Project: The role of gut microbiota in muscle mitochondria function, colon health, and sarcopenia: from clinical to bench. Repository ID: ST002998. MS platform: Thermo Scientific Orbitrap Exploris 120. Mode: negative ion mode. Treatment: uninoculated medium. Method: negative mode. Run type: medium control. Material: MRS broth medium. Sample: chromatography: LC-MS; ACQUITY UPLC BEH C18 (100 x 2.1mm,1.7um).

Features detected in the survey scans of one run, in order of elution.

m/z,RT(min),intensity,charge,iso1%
488.1,3.14,2.7e5,-,-
392.9,3.14,2.0e5,-,-
297.1,3.14,2.0e5,-,-
328.1,3.14,1.6e5,-,-
599.3,3.14,1.0e5,-,-
433.1,3.14,9.4e4,-,-
594.3,3.15,1.9e6,1,31
230.1,3.15,1.6e6,1,10
199.1,3.15,1.5e6,-,-
390.1,3.15,1.4e6,-,-
177.0,3.15,1.3e6,-,-
141.0,3.15,8.5e5,-,-
447.1,3.15,6.2e5,-,-
274.1,3.15,5.2e5,-,-
336.1,3.15,4.8e5,-,-
371.2,3.15,4.7e5,-,-
284.2,3.15,3.8e5,-,-
283.1,3.15,3.7e5,1,26
287.1,3.15,3.4e5,-,-
268.1,3.15,2.5e5,-,-
176.0,3.15,2.5e5,-,-
307.1,3.15,2.2e5,-,-
224.2,3.15,1.6e5,-,-
289.1,3.15,1.3e5,-,-
240.1,3.15,1.3e5,-,-
405.2,3.15,1.2e5,-,-
373.2,3.15,1.0e5,-,-
338.0,3.15,9.8e4,-,-
629.3,3.15,7.1e4,-,-
699.3,3.15,7.0e4,-,-
249.0,3.15,5.8e4,-,-
369.2,3.17,1.7e6,-,-
393.2,3.17,1.5e6,-,-
299.1,3.17,1.5e6,-,-
584.3,3.17,1.4e6,1,24
487.3,3.17,1.4e6,1,27
160.0,3.17,1.3e6,-,-
365.2,3.17,8.8e5,-,-
426.2,3.17,8.3e5,-,-
421.2,3.17,6.1e5,-,-
